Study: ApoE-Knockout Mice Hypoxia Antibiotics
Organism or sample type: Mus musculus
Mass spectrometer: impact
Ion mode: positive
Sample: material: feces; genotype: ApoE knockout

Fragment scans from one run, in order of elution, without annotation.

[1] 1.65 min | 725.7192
144.1017(100)
100.0753(95)
100.1120(70)
274.0986(39)
303.0971(31)
101.1138(29)
329.0753(26)
299.1734(25)
185.1264(22)
138.0547(21)
118.0848(20)
197.0432(19)
240.0679(19)
83.0489(17)
187.0693(17)
257.0957(17)
196.0585(16)
205.0865(16)
256.0873(16)
101.0809(15)
186.0756(15)
204.0885(14)
145.1000(14)
319.0446(14)
126.0934(14)
242.0819(13)
167.0335(13)
179.0349(13)
286.0683(12)
292.1054(12)
703.9595(12)
360.1244(12)
330.0701(11)
578.1286(11)
471.0254(11)
112.0441(10)

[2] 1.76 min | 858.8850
274.0917(100)
769.4444(56)
292.1011(32)
167.0339(25)
197.0448(19)
204.0866(18)
770.4453(16)
656.3614(16)
275.0945(13)
256.0807(10)
138.0554(9)
179.0346(9)
215.0549(8)
186.0743(8)
211.1446(7)
121.0287(7)
126.0540(7)
183.1499(7)
214.0693(6)
168.0667(6)
238.0699(5)
366.1382(5)
151.0397(5)
196.0608(5)
522.3275(5)
771.4507(4)
657.3655(4)
276.0967(4)
559.3088(4)
650.3867(4)

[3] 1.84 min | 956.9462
274.0914(100)
292.1010(31)
204.0863(26)
186.0759(16)
167.0336(14)
275.0944(13)
215.0562(13)
197.0432(12)
256.0815(10)
215.1388(9)
179.0336(8)
138.0541(8)
751.4315(8)
366.1385(8)
214.0698(6)
121.0276(6)
752.4418(5)
495.1814(5)
196.0592(5)
126.0548(5)
232.0770(5)
183.1487(5)
144.0651(5)
293.1069(4)

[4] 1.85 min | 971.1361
622.0275(100)
350.1153(31)
106.0646(26)
174.0547(20)
192.0477(19)
160.0422(15)
623.0304(12)
351.1174(6)
333.0906(5)

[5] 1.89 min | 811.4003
274.0910(100)
186.0755(55)
204.0878(52)
215.1396(37)
167.0344(31)
751.4332(29)
292.1014(26)
126.0546(26)
138.0539(23)
197.0434(22)
144.0660(18)
752.4415(18)
211.1434(16)
275.0948(15)
121.0279(15)
168.0667(13)
308.1968(13)
366.1363(12)
232.0849(11)
316.1789(11)
293.1040(11)
650.3886(11)
315.1652(11)
196.0587(10)
215.0532(10)
179.0339(10)
256.0803(9)
383.1874(9)
638.3480(9)
504.3164(9)
733.4157(9)
183.1470(9)
166.0511(8)
172.0596(7)
169.1327(7)
391.2303(7)

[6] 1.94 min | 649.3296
172.0719(100)
120.0799(91)
319.1393(84)
213.1241(77)
271.1381(77)
373.1865(75)
191.0807(74)
328.1610(70)
649.3326(62)
274.1155(59)
157.0979(55)
325.1891(52)
223.1053(52)
430.2117(52)
160.0410(52)
294.0922(51)
259.1452(50)
129.1022(47)
359.1351(46)
458.2028(46)
205.0974(45)
215.1386(43)
632.3031(42)
314.1711(40)
211.1421(39)
226.1212(38)
189.1001(38)
214.1171(37)
410.2011(36)
529.2773(35)
279.1327(35)
320.1383(34)
382.2070(34)
217.1269(33)
353.1835(33)
475.2323(32)

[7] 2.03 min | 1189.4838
462.2663(100)
480.2760(76)
498.2867(64)
463.2694(26)
516.2949(17)
499.2896(15)
478.2605(15)
481.2791(14)
1013.5764(14)
1031.5865(12)
1111.5369(9)
337.2516(9)
1032.5929(8)
514.2841(7)
460.2516(7)
1014.5770(6)
496.2703(6)
464.2669(5)
1112.5460(5)
479.2650(4)
1029.5688(4)

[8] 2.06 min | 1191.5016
462.2664(100)
480.2767(68)
498.2878(57)
463.2695(27)
481.2803(21)
499.2898(18)
516.2971(15)
337.2526(13)
1013.5777(12)
1031.5864(11)
464.2676(9)
1032.5920(8)
1111.5431(8)
1014.5811(8)
482.2761(6)
500.2860(5)
517.2986(5)
1033.5916(4)
1093.5342(4)
1112.5463(4)

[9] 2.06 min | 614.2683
462.2664(100)
337.2515(38)
463.2687(32)
480.2757(13)
126.0219(13)
319.2405(11)
338.2548(11)
464.2690(9)
227.1427(8)
208.0632(8)
481.2795(7)
213.1637(6)
209.1319(5)
498.2866(4)
227.1775(4)

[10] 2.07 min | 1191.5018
462.2671(100)
480.2766(87)
498.2877(59)
463.2693(32)
481.2802(24)
499.2891(16)
516.2983(15)
1031.5896(14)
1013.5754(12)
337.2509(11)
1111.5453(9)
464.2659(8)
1014.5792(7)
500.2843(6)
482.2755(6)
1112.5424(6)
1032.5980(5)
517.2992(5)
1033.5909(5)

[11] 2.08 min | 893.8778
462.2667(100)
480.2758(75)
463.2696(36)
498.2885(25)
337.2517(24)
481.2821(19)
338.2543(11)
465.2698(10)
464.2660(10)
476.2455(9)
319.2400(9)
301.1204(8)
159.1172(8)
126.0200(8)
208.0675(7)
351.2306(6)
516.2941(6)
521.2762(6)
227.1460(6)
299.1435(6)
482.2821(6)
354.1719(5)
215.1331(5)
478.2638(5)
160.0473(5)
464.2192(5)
337.2023(5)
295.2066(5)
477.2451(5)
335.2367(5)
470.2184(5)
209.1346(4)
499.2865(4)
517.2893(4)
239.1820(4)
460.2527(4)

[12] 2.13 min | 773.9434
480.2762(100)
462.2667(60)
126.0218(54)
481.2797(30)
337.2521(28)
355.2622(19)
463.2692(18)
498.2864(9)
338.2540(8)
319.2413(8)
482.2768(8)
356.2650(5)
208.0634(5)
450.2645(5)
464.2694(5)
161.1327(4)
159.1168(4)
499.2885(4)
213.1640(4)

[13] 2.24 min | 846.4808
462.2650(100)
337.2514(39)
463.2686(30)
480.2761(30)
498.2855(15)
267.1722(13)
285.1835(10)
464.2679(9)
338.2520(8)
331.1854(7)
481.2766(7)
499.2839(5)
319.2397(5)
320.2429(4)
227.1801(4)

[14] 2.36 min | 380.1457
216.1373(100)
201.1148(51)
188.1075(50)
202.1214(49)
173.0819(32)
217.1429(20)
203.1278(12)
189.1091(11)
160.0438(9)
114.0386(7)
199.1101(7)
172.0760(7)
187.0993(6)
174.0897(5)
192.0703(4)
201.0573(4)

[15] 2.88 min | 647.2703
299.1382(100)
647.2689(32)
300.1413(20)
443.1813(15)
301.1163(14)
327.1334(13)
255.1115(13)
441.1653(11)
329.1484(8)
301.1460(8)
286.1318(7)
271.1059(7)
190.0867(6)
205.0961(5)
285.1211(5)
283.1104(5)
287.1379(4)

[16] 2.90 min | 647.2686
299.1375(100)
647.2706(25)
300.1417(25)
190.0870(19)
255.1152(18)
443.1773(18)
327.1316(17)
441.1638(16)
205.0952(11)
211.2070(10)
286.1277(9)
329.1499(9)
188.0707(9)
301.1218(9)
326.1239(8)
487.2840(8)
515.2343(8)
256.1169(8)
444.1791(8)
115.0411(7)
383.1545(7)
413.1719(7)
271.1467(7)
629.2612(7)
243.1115(6)
85.0288(6)
229.0986(6)
287.1345(6)
201.1656(6)
409.3117(6)
411.1491(6)
281.1262(6)
207.1131(6)
202.0845(5)
206.1057(5)
267.1108(5)

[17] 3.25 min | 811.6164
494.3234(100)
184.0738(63)
495.3264(26)
104.1068(19)
476.3133(8)
496.3285(4)

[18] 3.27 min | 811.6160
494.3231(100)
184.0734(82)
104.1067(26)
495.3267(25)
476.3114(10)
185.0770(5)
496.3283(5)

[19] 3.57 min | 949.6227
496.3396(100)
184.0739(28)
497.3423(22)
104.1070(12)
498.3440(4)
478.3278(4)

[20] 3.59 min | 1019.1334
496.3387(100)
104.1066(68)
184.0732(42)
497.3430(30)
1019.1295(20)
550.2578(12)
519.3237(12)
653.3569(11)
478.3282(10)
518.3192(9)
498.3430(7)
654.3608(7)
520.3302(6)
459.2483(6)
105.1097(5)
510.3518(5)
460.2492(4)

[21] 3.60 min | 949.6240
496.3381(100)
184.0736(46)
497.3416(29)
104.1060(19)
478.3271(17)
498.3470(5)

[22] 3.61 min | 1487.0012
496.3397(100)
991.6703(46)
497.3428(23)
992.6743(22)
184.0734(9)
104.1069(9)
993.6763(7)

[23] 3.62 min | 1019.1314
496.3392(100)
104.1069(54)
184.0734(48)
497.3420(28)
1019.1321(11)
653.3570(10)
518.3220(9)
519.3253(8)
478.3279(8)
550.2588(7)
498.3462(5)
520.3297(5)
654.3592(4)
510.3546(4)
460.2506(4)

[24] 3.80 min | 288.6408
184.0749(100)
214.9393(94)
256.0033(92)
237.9917(82)
188.9245(61)
198.1132(60)
196.9297(52)
232.9503(44)
240.0980(36)
104.1065(35)
124.9989(35)
190.9634(32)
170.9147(32)
252.9563(28)
270.9660(27)
254.0036(25)
206.9317(23)
183.1021(23)
240.9543(23)
226.9396(22)
164.9840(21)
216.9801(17)
182.0925(17)
274.0104(16)
162.9455(16)
193.9670(16)
244.9467(16)
215.9468(15)
152.9041(15)
197.9360(14)
258.0075(14)
208.9293(14)
178.9214(14)
228.9729(14)
154.9446(14)
210.9077(14)

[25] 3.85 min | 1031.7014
510.3539(100)
522.3547(93)
184.0733(56)
523.3600(31)
104.1069(30)
1031.7014(24)
511.3595(22)
524.3608(6)
492.3457(6)
504.3471(5)
185.0757(5)
512.3574(4)

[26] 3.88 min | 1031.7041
510.3539(100)
522.3552(81)
184.0736(50)
104.1069(38)
523.3572(26)
511.3594(24)
1031.7042(16)
544.3317(9)
504.3430(6)
545.3381(6)
510.2724(6)
185.0744(5)
505.3420(5)
492.3455(5)
512.3598(4)
496.3432(4)

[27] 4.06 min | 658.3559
220.0821(100)
202.0701(97)
341.3022(87)
342.3061(23)
122.0579(21)
184.0662(19)
140.0679(17)
127.0635(16)
483.3806(15)
166.0513(15)
658.3613(15)
221.0833(15)
542.3151(14)
238.0938(13)
220.0366(8)
341.2487(8)
202.0396(8)
320.0515(8)
294.0772(8)
313.2803(7)
560.3300(7)
276.0485(7)
483.3415(7)
542.2456(7)
464.3061(6)
561.3420(6)
81.0692(6)
203.0740(6)
185.0683(6)
82.0692(6)
338.0616(6)
123.1074(6)
390.2367(6)
339.0911(5)
117.0179(5)
198.9738(5)

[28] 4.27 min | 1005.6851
524.3702(100)
525.3730(28)
184.0735(27)
104.1065(11)
506.3589(5)
526.3743(5)

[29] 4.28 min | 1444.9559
482.3236(100)
341.3045(32)
483.3259(31)
464.3119(20)
342.3051(9)
465.3088(7)
524.3664(5)
484.3269(5)
216.0609(5)

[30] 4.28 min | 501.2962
461.2644(100)
341.3043(53)
195.0038(28)
443.2517(21)
381.2943(14)
462.2711(12)
120.9651(11)
246.9859(9)
477.2220(7)
308.9580(7)
326.9633(6)
270.9303(6)
290.9292(6)
96.0633(6)
459.2076(6)
342.3063(6)
95.0893(5)
121.0640(5)
461.1049(5)
135.1217(5)
145.9959(5)
164.0041(5)
184.9360(5)
104.1042(5)
111.1144(5)
130.0884(5)
176.9881(5)
184.0796(5)
120.9472(4)
167.0850(4)
308.9075(4)
230.9787(4)
364.0669(4)
126.0054(4)
308.7186(4)
341.2640(4)

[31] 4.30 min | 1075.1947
524.3703(100)
104.1068(70)
184.0737(40)
525.3729(30)
1075.1963(17)
546.3522(16)
547.3532(15)
681.3905(15)
506.3625(10)
488.2805(9)
578.2886(8)
487.2778(8)
548.3566(7)
538.3865(5)
526.3749(5)
105.1105(4)

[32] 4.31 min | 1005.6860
524.3706(100)
184.0736(34)
525.3742(31)
104.1069(15)
506.3586(7)
526.3719(7)

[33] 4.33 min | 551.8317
184.0731(100)
506.3581(28)
104.1068(28)
522.2654(15)
540.2743(13)
185.0762(9)
507.3624(8)
524.3691(7)
214.9389(7)
256.0030(7)
125.0002(7)
463.1869(6)
252.9558(5)
341.3022(5)
240.0984(5)
105.1099(5)
481.2008(5)
163.0139(5)
447.2816(5)
523.2632(5)
222.0895(4)

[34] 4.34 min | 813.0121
184.0732(100)
524.3687(86)
104.1065(78)
525.3731(31)
578.2894(25)
506.3597(16)
681.3864(15)
282.0187(11)
185.0757(9)
579.2920(9)
507.3597(8)
682.3959(8)
526.3813(7)
341.3075(7)
488.2888(7)
546.3555(7)
540.2762(6)
522.2668(5)
547.3564(5)
258.1082(4)
332.9264(4)
541.2746(4)

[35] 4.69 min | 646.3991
469.3642(100)
470.3681(33)
199.0216(11)
646.3983(7)
471.3704(6)
165.0909(6)

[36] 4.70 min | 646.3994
469.3641(100)
470.3664(42)
199.0210(16)
646.3990(9)
471.3719(8)
165.0898(5)
627.3876(5)

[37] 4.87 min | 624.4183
622.0284(100)
165.0909(49)
540.0068(15)
477.9887(5)
558.0147(5)
393.9701(5)
475.9955(5)
166.0953(5)
455.9881(4)

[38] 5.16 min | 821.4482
785.4283(100)
786.4259(61)
580.2292(58)
581.2396(57)
582.2443(34)
297.1222(28)
184.0688(20)
593.2423(17)
787.4412(16)
787.4116(14)
568.2349(13)
583.2498(13)
522.2294(13)
788.4253(11)
536.2376(11)
140.0760(11)
521.2191(10)
598.2392(10)
298.1340(10)
397.2625(10)
571.2491(10)
109.0876(9)
648.2953(9)
264.2671(9)
309.2332(9)
199.1062(9)
286.1235(8)
323.1878(8)
443.2513(8)
465.2325(8)
244.1012(8)
511.2761(8)
565.2062(8)
253.0947(8)
579.1600(8)
185.0780(7)

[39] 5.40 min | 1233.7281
366.1392(100)
204.0861(65)
186.0757(38)
367.1413(17)
138.0548(8)
144.0642(8)
168.0661(7)
205.0893(6)
544.4918(5)
126.0549(5)

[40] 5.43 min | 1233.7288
366.1396(100)
204.0868(77)
186.0764(35)
205.0898(20)
367.1436(19)
144.0653(16)
126.0542(12)
184.0660(10)
168.0648(9)
754.4957(8)
526.4603(8)
146.9822(7)
545.4924(7)
204.0398(7)
509.4767(7)
696.4856(6)
368.1456(6)
745.4948(6)
597.3419(6)
984.9765(6)
1140.9426(6)
127.0336(6)
169.1144(6)
498.3017(5)
545.2882(5)
643.8110(5)
163.0454(5)
205.0466(5)
330.9958(5)
388.1234(5)
546.4979(5)
571.4587(5)
1181.9315(5)
517.3160(5)
781.5621(5)
366.0583(4)
